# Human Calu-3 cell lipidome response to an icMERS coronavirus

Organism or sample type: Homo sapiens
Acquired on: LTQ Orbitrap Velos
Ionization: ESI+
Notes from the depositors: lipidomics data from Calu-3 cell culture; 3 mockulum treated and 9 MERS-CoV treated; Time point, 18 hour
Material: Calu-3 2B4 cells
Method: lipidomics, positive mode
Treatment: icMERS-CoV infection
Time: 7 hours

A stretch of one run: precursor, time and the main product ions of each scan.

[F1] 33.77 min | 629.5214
629.5206 / 1.00
517.3979 / 0.39
431.3373 / 0.19
543.4622 / 0.09
475.3997 / 0.09
452.9760 / 0.05
487.3995 / 0.03
461.3350 / 0.03
614.4994 / 0.02
363.2751 / 0.02

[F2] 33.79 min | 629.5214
517.4149 / 1.00
518.4425 / 0.36
431.3744 / 0.26
543.4750 / 0.16
475.5255 / 0.13
487.5073 / 0.10
476.4753 / 0.09
461.4235 / 0.07
364.2832 / 0.05

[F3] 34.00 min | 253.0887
235.1655 / 1.00
211.0135 / 0.72
195.0203 / 0.62
193.0196 / 0.49
217.2627 / 0.16
236.2552 / 0.13
196.1729 / 0.13
165.1483 / 0.08
111.1227 / 0.08
168.9385 / 0.08
95.0617 / 0.07
137.0270 / 0.06
151.0789 / 0.05
154.9150 / 0.05
183.1120 / 0.05
127.0336 / 0.04
171.1042 / 0.04
197.1295 / 0.04

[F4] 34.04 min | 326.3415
309.2849 / 1.00
308.2969 / 0.85
284.2897 / 0.32
307.3067 / 0.24
291.3233 / 0.24
73.9960 / 0.18
289.2637 / 0.18
88.0716 / 0.11
268.1154 / 0.11
251.1477 / 0.11
270.3016 / 0.11
241.2589 / 0.10
177.2131 / 0.10
121.1603 / 0.09
109.0237 / 0.09
81.0579 / 0.08
113.0234 / 0.07
234.2239 / 0.07
163.1853 / 0.07
266.9945 / 0.06
111.1242 / 0.06
298.2041 / 0.06

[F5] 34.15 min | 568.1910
550.5035 / 1.00
507.5211 / 0.58
519.1770 / 0.54
549.5776 / 0.50
508.5350 / 0.40
435.5125 / 0.37
511.2986 / 0.34
512.3973 / 0.30
371.1058 / 0.30
510.4682 / 0.29
551.4138 / 0.27
483.1995 / 0.22
350.2057 / 0.21
493.5414 / 0.20
525.4096 / 0.15
532.6243 / 0.11
552.3270 / 0.11
311.3650 / 0.09
539.2488 / 0.09
439.1235 / 0.09
396.6526 / 0.09
533.4974 / 0.08

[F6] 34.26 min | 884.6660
227.1429 / 1.00
621.5800 / 0.22
286.9605 / 0.13
359.3315 / 0.04

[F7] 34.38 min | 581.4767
469.4187 / 1.00
525.2665 / 0.44
185.1457 / 0.16
563.5780 / 0.15
526.3330 / 0.10
470.4070 / 0.08
562.6738 / 0.06
564.5910 / 0.06
523.5668 / 0.05

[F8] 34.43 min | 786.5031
568.2748 / 1.00
350.1028 / 0.97
183.9132 / 0.29
768.4521 / 0.15
433.4733 / 0.11
219.0510 / 0.11
701.6862 / 0.07
769.5352 / 0.05
435.4543 / 0.05
601.5645 / 0.05
730.6496 / 0.05
725.7148 / 0.04
728.5231 / 0.04

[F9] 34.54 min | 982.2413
608.2470 / 1.00
626.2072 / 0.47
339.9855 / 0.17
965.2595 / 0.05

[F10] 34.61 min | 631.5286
631.5303 / 1.00
518.4009 / 0.20
519.4042 / 0.12
476.4035 / 0.12
432.3407 / 0.11
544.4660 / 0.05
431.3376 / 0.05
475.3997 / 0.05
477.4073 / 0.04
433.3436 / 0.04
517.3983 / 0.04
545.4678 / 0.03
454.9755 / 0.03
558.4796 / 0.02
364.2792 / 0.01
488.4016 / 0.01
462.3385 / 0.01
615.5079 / 0.01
616.5124 / 0.01
140.1072 / 0.01
489.4040 / 0.01
501.4088 / 0.01

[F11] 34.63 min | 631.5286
518.4904 / 1.00
519.4462 / 0.42
517.5336 / 0.24
432.4196 / 0.24
544.5334 / 0.16
431.4162 / 0.10
476.4741 / 0.10
488.4980 / 0.08
545.5408 / 0.07
433.4066 / 0.07
462.4070 / 0.05
475.4940 / 0.04

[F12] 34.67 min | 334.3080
292.1949 / 1.00
208.2624 / 0.65
315.3462 / 0.60
276.7466 / 0.43
274.1004 / 0.42
272.1023 / 0.37
180.1863 / 0.35
167.1014 / 0.32
249.1446 / 0.31
288.3474 / 0.27
176.1161 / 0.25
253.1120 / 0.22
137.0618 / 0.20
160.1669 / 0.20
248.2209 / 0.18
234.9848 / 0.18
136.1407 / 0.16
278.3214 / 0.16
151.9419 / 0.14
306.3239 / 0.13
251.2165 / 0.13
95.0585 / 0.12

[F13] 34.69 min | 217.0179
157.1546 / 1.00
173.0223 / 0.69
199.0835 / 0.61
175.0311 / 0.26
155.0159 / 0.26
114.9980 / 0.21
176.0108 / 0.15
161.0257 / 0.12
114.0177 / 0.10
129.8623 / 0.09
157.9800 / 0.09
107.0358 / 0.07
111.1019 / 0.06
119.0077 / 0.06
171.0946 / 0.05
188.1673 / 0.05
159.0874 / 0.05

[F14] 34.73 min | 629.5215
629.5244 / 1.00
517.3989 / 0.42
431.3380 / 0.22
543.4632 / 0.08
475.4005 / 0.08
487.4002 / 0.03
461.3359 / 0.03
363.2752 / 0.02
614.5015 / 0.02

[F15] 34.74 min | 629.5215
517.4952 / 1.00
431.4503 / 0.28
543.5549 / 0.15
487.5189 / 0.09
461.4442 / 0.06
475.5184 / 0.05
364.3769 / 0.04

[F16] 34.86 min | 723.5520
629.5231 / 1.00
184.0734 / 0.30
517.3953 / 0.14
128.9545 / 0.09
146.9827 / 0.06
164.9213 / 0.06
529.2129 / 0.05
562.0005 / 0.05
280.8942 / 0.05
199.9386 / 0.05
327.9640 / 0.05
216.0782 / 0.05
568.3098 / 0.05
198.2367 / 0.05
586.2783 / 0.04
311.0684 / 0.04
107.0999 / 0.04

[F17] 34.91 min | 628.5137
517.4532 / 1.00
431.4113 / 0.37
475.4735 / 0.26
543.5197 / 0.21
487.4573 / 0.11
461.4025 / 0.08
364.3250 / 0.05

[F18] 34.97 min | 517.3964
431.3989 / 1.00
487.4753 / 0.37
461.4036 / 0.21
364.3241 / 0.19
363.3251 / 0.08
499.4701 / 0.08
362.3169 / 0.07

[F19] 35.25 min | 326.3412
308.2567 / 1.00
284.2442 / 0.74
309.2737 / 0.60
298.3562 / 0.39
290.2534 / 0.28
250.9602 / 0.26
265.9503 / 0.21
240.2354 / 0.21
280.2179 / 0.15
266.9571 / 0.15
294.2253 / 0.14
165.0793 / 0.13
256.2792 / 0.12
205.2417 / 0.11
276.3203 / 0.10
97.0651 / 0.10
153.0816 / 0.09
252.2625 / 0.09
100.1229 / 0.09
151.0347 / 0.09
213.1239 / 0.07
282.2081 / 0.07

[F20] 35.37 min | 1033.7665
948.6800 / 1.00
997.9313 / 0.94
976.9993 / 0.63
872.6227 / 0.56
1016.0138 / 0.51
978.7780 / 0.47
913.6092 / 0.45
973.7513 / 0.43
627.3336 / 0.36
1013.2461 / 0.29
990.4617 / 0.28
975.6967 / 0.28
394.1159 / 0.25
1008.6206 / 0.24
989.3276 / 0.21
599.4214 / 0.20
633.5036 / 0.20
792.3603 / 0.19
998.8779 / 0.19
697.5420 / 0.18
871.2170 / 0.18
949.6098 / 0.18

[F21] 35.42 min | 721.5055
183.9718 / 1.00
703.7117 / 0.99
663.6595 / 0.75
606.7153 / 0.50
661.5816 / 0.46
503.5217 / 0.44
677.2378 / 0.38
639.3009 / 0.37
636.4687 / 0.35
704.4930 / 0.31
352.8716 / 0.28
397.4442 / 0.24
597.5384 / 0.23
578.3101 / 0.23
662.6997 / 0.22
623.6206 / 0.21
438.2656 / 0.20
533.4615 / 0.18
678.3757 / 0.18
642.6710 / 0.16
329.2103 / 0.16
509.2188 / 0.16

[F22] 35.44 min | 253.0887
235.1304 / 1.00
194.9720 / 0.69
193.0479 / 0.53
210.9753 / 0.53
58.9961 / 0.21
196.1390 / 0.18
217.2588 / 0.16
197.1815 / 0.12
168.9238 / 0.11
178.1823 / 0.10
111.0967 / 0.09
236.1460 / 0.09
109.1224 / 0.06
95.0939 / 0.06
125.0009 / 0.05
155.1552 / 0.05
140.0876 / 0.05
175.1180 / 0.04
177.0935 / 0.04
159.1200 / 0.04
179.1218 / 0.04

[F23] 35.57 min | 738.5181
184.0736 / 1.00
185.0772 / 0.26
186.0780 / 0.10

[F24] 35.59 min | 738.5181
184.0012 / 1.00
184.9891 / 0.28
186.0766 / 0.15

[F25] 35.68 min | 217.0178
157.0473 / 1.00
199.1701 / 0.56
155.1138 / 0.40
173.1218 / 0.28
175.9733 / 0.28
129.0788 / 0.20
111.0550 / 0.15
158.0003 / 0.14
115.1098 / 0.10
114.0951 / 0.10
181.2032 / 0.07
125.0526 / 0.05
180.1946 / 0.05
200.1185 / 0.04
156.1857 / 0.04

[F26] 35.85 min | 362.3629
345.3176 / 1.00
344.3947 / 0.37
313.3815 / 0.13
307.2902 / 0.12
285.8189 / 0.08
327.3209 / 0.06
151.1348 / 0.06
289.2902 / 0.06
193.0001 / 0.05
330.2850 / 0.05
302.8515 / 0.04
319.2379 / 0.04
175.1977 / 0.04
229.2782 / 0.04
233.1993 / 0.04
137.1767 / 0.04

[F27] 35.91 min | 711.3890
653.4193 / 1.00
693.5679 / 0.26
613.6406 / 0.14
651.5417 / 0.11
692.7517 / 0.11
652.5897 / 0.09
626.2498 / 0.07
184.0287 / 0.06
473.8985 / 0.05
591.6812 / 0.05
694.5479 / 0.05
520.4707 / 0.05
519.5620 / 0.05
441.3497 / 0.05
667.4805 / 0.05
676.6835 / 0.04

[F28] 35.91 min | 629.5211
629.5227 / 1.00
517.3979 / 0.39
431.3373 / 0.23
475.3995 / 0.11
543.4624 / 0.09
452.9759 / 0.07
461.3336 / 0.03
363.2742 / 0.03
487.4003 / 0.03
570.3587 / 0.02
614.4985 / 0.02
453.9778 / 0.02
350.8726 / 0.02
557.4780 / 0.02
368.8818 / 0.02

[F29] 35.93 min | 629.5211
517.4905 / 1.00
431.4191 / 0.27
543.4836 / 0.18
475.3771 / 0.10
487.4789 / 0.09
518.4783 / 0.09
461.3628 / 0.06

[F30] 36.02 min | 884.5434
797.7096 / 1.00
866.7051 / 0.37
798.6299 / 0.31
800.2925 / 0.18
685.8778 / 0.17
783.7590 / 0.17
782.4697 / 0.17
799.6111 / 0.16
824.6373 / 0.15
840.7682 / 0.15
741.7814 / 0.15
822.6896 / 0.15
825.5577 / 0.15
875.1890 / 0.15
628.4635 / 0.15
784.8000 / 0.15
717.5180 / 0.14
602.4432 / 0.14
765.5584 / 0.13
624.6781 / 0.13
722.6012 / 0.12
572.3047 / 0.12

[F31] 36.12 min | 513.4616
454.9767 / 1.00
352.8703 / 0.90
104.9923 / 0.81
256.2278 / 0.74
296.3315 / 0.74
164.9200 / 0.70
370.8777 / 0.65
128.9527 / 0.62
103.9106 / 0.50
220.8875 / 0.44
459.8333 / 0.43
360.1448 / 0.42
186.9408 / 0.42
461.4987 / 0.41
154.1407 / 0.40
243.1079 / 0.38
310.0130 / 0.37
136.8219 / 0.36

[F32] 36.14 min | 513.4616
513.4650 / 1.00
495.2953 / 0.40
496.4648 / 0.16
455.1629 / 0.15
387.3143 / 0.06
469.9102 / 0.05
303.2092 / 0.04
453.2824 / 0.04
477.2990 / 0.04
256.1914 / 0.03
454.3990 / 0.03
458.4215 / 0.03
401.3639 / 0.03
504.9255 / 0.03
367.1656 / 0.03
501.4225 / 0.02
471.3575 / 0.02
437.4323 / 0.02
429.2299 / 0.02
281.2885 / 0.02
328.2860 / 0.02
457.5291 / 0.02

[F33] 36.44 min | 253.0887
235.1750 / 1.00
211.0269 / 0.70
195.1240 / 0.50
193.0906 / 0.37
196.2389 / 0.15
217.2127 / 0.14
234.2626 / 0.14
151.1404 / 0.10
225.2259 / 0.08
123.1449 / 0.07
178.1655 / 0.07
138.1279 / 0.06

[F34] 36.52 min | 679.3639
661.6391 / 1.00
662.6552 / 0.42
621.4387 / 0.36
184.0374 / 0.23
660.6673 / 0.20
619.3361 / 0.19
594.5195 / 0.15
657.6570 / 0.13
603.4127 / 0.12
635.2846 / 0.11
497.5969 / 0.10
633.8281 / 0.09
637.4775 / 0.09
620.3098 / 0.08
531.6014 / 0.08
549.5956 / 0.07
597.3613 / 0.07
644.4755 / 0.07
623.0204 / 0.07
626.9465 / 0.07
496.3232 / 0.06
443.1383 / 0.06

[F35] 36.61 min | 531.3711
513.4684 / 1.00
487.4304 / 0.34
488.3796 / 0.33
473.4354 / 0.27
471.4516 / 0.24
470.7250 / 0.19
475.3993 / 0.17
514.4208 / 0.14
443.3253 / 0.14
197.1271 / 0.13
512.5347 / 0.12
503.7972 / 0.11
495.3733 / 0.10
485.4922 / 0.09
446.2749 / 0.08
501.4615 / 0.07
459.4319 / 0.06
433.3522 / 0.06
496.3935 / 0.06
416.4857 / 0.05
377.3588 / 0.05
457.4540 / 0.05

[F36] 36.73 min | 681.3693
262.2534 / 1.00
263.2572 / 0.34
184.0734 / 0.25
280.2635 / 0.13
251.2585 / 0.08
568.8588 / 0.08
332.0224 / 0.08
556.2501 / 0.08
272.1931 / 0.08
158.8506 / 0.07
480.4422 / 0.07
167.8391 / 0.07
534.4980 / 0.07
270.9908 / 0.07
642.2806 / 0.07
465.1892 / 0.06
533.8550 / 0.06
371.0153 / 0.06
372.9011 / 0.06

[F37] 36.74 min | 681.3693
500.5134 / 1.00
262.1976 / 0.94
622.3741 / 0.74
621.3401 / 0.59
501.4977 / 0.51
518.5764 / 0.31
263.2181 / 0.27
519.6248 / 0.25
663.6467 / 0.17
184.0358 / 0.17
662.6678 / 0.15
561.5685 / 0.13
503.6148 / 0.11
502.5334 / 0.09
623.5371 / 0.07
488.5474 / 0.07
425.2937 / 0.06
280.8409 / 0.06
639.4564 / 0.05
311.3021 / 0.05
599.5146 / 0.05
575.6981 / 0.05

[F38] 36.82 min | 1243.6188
622.3389 / 1.00
621.3139 / 0.68
623.3269 / 0.61
1158.7897 / 0.04

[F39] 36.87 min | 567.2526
511.2542 / 1.00
510.3005 / 0.52
336.2272 / 0.09
509.3521 / 0.08
337.2045 / 0.07
455.1784 / 0.06
272.1977 / 0.05
335.1888 / 0.05
454.1713 / 0.05
273.1912 / 0.04

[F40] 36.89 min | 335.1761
279.1270 / 1.00
243.2005 / 0.39
271.2162 / 0.30
223.0385 / 0.23
277.1845 / 0.08
215.1050 / 0.08
317.2570 / 0.05
205.0613 / 0.05
281.1342 / 0.05

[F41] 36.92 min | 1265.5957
644.2969 / 1.00
645.2996 / 0.65
643.2926 / 0.55

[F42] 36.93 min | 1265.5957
644.4161 / 1.00
643.4340 / 0.61
645.3978 / 0.58

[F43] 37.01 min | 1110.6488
1092.6508 / 1.00
489.5127 / 0.51
948.5997 / 0.34
1025.7223 / 0.33
1082.6755 / 0.29
757.2756 / 0.26
857.0298 / 0.26
995.5970 / 0.26
1069.6118 / 0.24
708.1429 / 0.20
1093.4066 / 0.20
1013.6188 / 0.19
735.5900 / 0.18
947.2463 / 0.18
903.5883 / 0.17
643.4622 / 0.16
1094.9258 / 0.15
983.5173 / 0.15
1068.6012 / 0.14
1052.0557 / 0.14
644.5963 / 0.14
942.2094 / 0.13

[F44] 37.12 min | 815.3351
194.9108 / 1.00
183.9592 / 0.12
431.2516 / 0.11
797.5707 / 0.08
505.3105 / 0.05
595.4156 / 0.05
635.5300 / 0.04
643.4354 / 0.04

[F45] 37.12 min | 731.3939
184.0737 / 1.00
643.2926 / 0.59
646.3110 / 0.16
495.2994 / 0.14
111.0556 / 0.10
340.2893 / 0.09
259.0650 / 0.09
396.7301 / 0.07
128.9530 / 0.07
647.1886 / 0.07
423.0002 / 0.07
235.1773 / 0.06
289.0835 / 0.06
245.9855 / 0.05
222.2752 / 0.05

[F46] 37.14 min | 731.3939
713.7132 / 1.00
643.4708 / 0.59
646.3364 / 0.55
675.3757 / 0.52
621.3812 / 0.48
495.3902 / 0.29
184.0434 / 0.23
669.8353 / 0.21
446.2371 / 0.21
712.7820 / 0.20
464.2547 / 0.15
672.7604 / 0.15
687.6780 / 0.14
512.3689 / 0.13
647.4192 / 0.11
393.4448 / 0.11
633.6026 / 0.11
668.2062 / 0.10
703.9632 / 0.10
295.3435 / 0.10
392.3176 / 0.10
184.8240 / 0.10

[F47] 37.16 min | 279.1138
223.0308 / 1.00
215.1465 / 0.38
205.0408 / 0.21
187.1883 / 0.09
261.2241 / 0.07
193.1049 / 0.06
159.0972 / 0.05
149.0356 / 0.05

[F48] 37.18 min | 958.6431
509.1858 / 1.00
621.3105 / 0.97
453.1232 / 0.27
279.1147 / 0.25
565.2485 / 0.21
335.1774 / 0.19
223.0526 / 0.16
271.2066 / 0.15
433.1536 / 0.11
215.1422 / 0.07
338.3432 / 0.06
243.1736 / 0.05

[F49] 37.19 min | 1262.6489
952.0759 / 1.00
1248.3005 / 0.35
951.0706 / 0.30
1244.9961 / 0.18
1240.1343 / 0.16
368.3781 / 0.13
899.0194 / 0.12
1009.6539 / 0.11
1057.7809 / 0.10
953.2704 / 0.09
1216.7528 / 0.06
669.5143 / 0.05
986.8758 / 0.05
926.7694 / 0.04

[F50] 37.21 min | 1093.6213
473.2880 / 1.00
621.3541 / 0.43
361.1725 / 0.41
417.2153 / 0.35
305.0910 / 0.10
248.9767 / 0.07

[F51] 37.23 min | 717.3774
699.5801 / 1.00
183.9734 / 0.68
700.6110 / 0.34
405.3338 / 0.32
698.6699 / 0.28
433.2614 / 0.28
621.4626 / 0.28
659.1455 / 0.27
619.6688 / 0.26
681.6014 / 0.23
673.7947 / 0.22
682.5245 / 0.16
674.5366 / 0.15
657.6181 / 0.15
217.1719 / 0.14
669.5043 / 0.14
633.3387 / 0.12
672.8096 / 0.11
219.1155 / 0.10
587.6686 / 0.09
656.9464 / 0.09
378.3159 / 0.08

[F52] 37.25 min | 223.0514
205.0426 / 1.00
159.0784 / 0.51
207.0377 / 0.14
143.0439 / 0.14
141.0129 / 0.13
195.0131 / 0.12
157.1159 / 0.09
183.0004 / 0.08
176.9642 / 0.06
204.1836 / 0.06
163.0500 / 0.06
165.2165 / 0.06
182.0447 / 0.06

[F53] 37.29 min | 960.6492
622.4000 / 1.00
623.3813 / 0.89
621.3953 / 0.39

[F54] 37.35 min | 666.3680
621.3110 / 1.00
509.1861 / 0.27
565.2491 / 0.18
335.1779 / 0.09
279.1149 / 0.04
271.2064 / 0.04

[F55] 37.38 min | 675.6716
184.0736 / 1.00
185.0773 / 0.26
186.0779 / 0.13

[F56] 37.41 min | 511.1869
511.1916 / 1.00
454.1265 / 0.72
223.0523 / 0.49
224.0556 / 0.44
455.1293 / 0.38
280.1183 / 0.18
279.1149 / 0.13
453.1228 / 0.13
225.0576 / 0.10
398.0642 / 0.08
298.1293 / 0.07
241.0633 / 0.06
281.1202 / 0.05
242.0663 / 0.05
399.0669 / 0.05
397.0598 / 0.04
297.1250 / 0.04

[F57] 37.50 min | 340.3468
323.3135 / 1.00
305.2926 / 0.53
322.3176 / 0.40
304.3070 / 0.24
303.3238 / 0.05

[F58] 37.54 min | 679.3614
661.7114 / 1.00
662.5934 / 0.42
661.0731 / 0.31
435.7031 / 0.25
622.5386 / 0.22
595.3351 / 0.20
623.5934 / 0.20
471.6818 / 0.18
643.6354 / 0.18
564.5465 / 0.16
398.3323 / 0.12
645.6790 / 0.11
593.8725 / 0.10
339.3319 / 0.09
461.4672 / 0.09
318.2052 / 0.08
581.3462 / 0.08
463.4982 / 0.07
185.0811 / 0.07
356.2385 / 0.07
621.7381 / 0.06
620.5166 / 0.06

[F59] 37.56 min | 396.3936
223.0523 / 1.00
241.0630 / 0.28
159.0808 / 0.14
205.0417 / 0.06
175.0157 / 0.05
284.3315 / 0.05
143.0857 / 0.04
239.0471 / 0.04

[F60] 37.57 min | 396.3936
223.1185 / 1.00
378.3566 / 0.46
379.2736 / 0.16
241.1314 / 0.16
368.3833 / 0.15
350.4279 / 0.08
336.3665 / 0.08
337.4167 / 0.07
205.1066 / 0.07
338.4105 / 0.05
239.0356 / 0.05
175.0974 / 0.05
360.4403 / 0.04
159.1008 / 0.04

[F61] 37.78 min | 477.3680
459.4623 / 1.00
460.3508 / 0.37
441.4684 / 0.15
421.3742 / 0.14
417.3807 / 0.11
433.1713 / 0.10
419.4771 / 0.09
458.5317 / 0.08
403.4004 / 0.08
347.3443 / 0.07
418.5076 / 0.07
435.3608 / 0.06
468.1913 / 0.06
461.3213 / 0.06
337.3411 / 0.04

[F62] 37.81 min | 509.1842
453.1878 / 1.00
315.3177 / 0.29
222.9820 / 0.17
314.3223 / 0.15
491.4465 / 0.10
279.0938 / 0.10
397.1635 / 0.06

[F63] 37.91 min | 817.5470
219.1746 / 1.00
163.1120 / 0.19
313.2742 / 0.15
184.0735 / 0.12
407.2558 / 0.11
505.2328 / 0.11
120.9661 / 0.09
385.2739 / 0.08
433.2336 / 0.06
